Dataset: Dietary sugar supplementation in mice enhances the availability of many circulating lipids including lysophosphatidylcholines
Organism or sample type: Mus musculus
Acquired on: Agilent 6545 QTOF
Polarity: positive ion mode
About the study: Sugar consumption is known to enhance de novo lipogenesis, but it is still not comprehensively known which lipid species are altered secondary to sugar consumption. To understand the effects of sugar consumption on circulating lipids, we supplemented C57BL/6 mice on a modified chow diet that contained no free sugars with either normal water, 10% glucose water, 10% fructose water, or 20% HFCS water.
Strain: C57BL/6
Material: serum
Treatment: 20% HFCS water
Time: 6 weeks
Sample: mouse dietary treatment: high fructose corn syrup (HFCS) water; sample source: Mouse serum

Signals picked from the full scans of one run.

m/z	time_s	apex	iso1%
283.3	1535	1.0e3	-
515.4	1538	1.2e3	-
936.6	1539	4.5e2	-
744.5	1539	4.1e2	-
239.2	1539	4.7e2	-
526.4	1543	3.4e2	-
482.4	1543	3.6e2	-
283.3	1544	1.2e3	-
634.5	1545	3.2e2	-
473.4	1546	3.9e2	-
515.4	1548	1.3e3	-
515.4	1556	1.2e3	-
482.4	1556	3.5e2	-
488.4	1559	3.6e2	-
836.6	1560	3.2e2	-
515.4	1563	1.2e3	-
283.3	1564	1.2e3	-
936.6	1564	3.4e2	-
283.3	1568	9.3e2	-
239.2	1569	5.1e2	-
283.3	1570	8.1e2	-
744.5	1571	3.2e2	-
283.3	1573	9.9e2	-
488.4	1573	4.3e2	-
864.5	1573	3.2e2	-
515.4	1575	1.4e3	-
788.5	1575	3.3e2	-
283.3	1576	9.4e2	-
482.4	1579	3.6e2	-
239.2	1579	4.7e2	-
805.5	1579	3.6e2	-
864.5	1579	3.2e2	-
744.5	1579	3.2e2	-
672.4	1580	3.5e2	-
980.6	1581	3.5e2	-
283.3	1585	1.0e3	-
369.4	1588	9.2e2	38
526.4	1589	3.3e2	-
283.3	1589	1.1e3	-
283.3	1591	1.0e3	-
239.2	1592	4.5e2	-
473.4	1592	4.1e2	-
478.4	1592	4.3e2	-
515.4	1596	1.3e3	-
672.4	1597	3.6e2	-
722.5	1597	3.5e2	-
482.4	1597	3.1e2	-
478.4	1604	3.4e2	-
502.4	1606	5.9e2	-
515.4	1607	1.3e3	-
526.4	1607	3.7e2	-
283.3	1610	1.1e3	-
515.4	1611	1.3e3	-
488.4	1613	4.6e2	-
936.6	1614	3.2e2	-
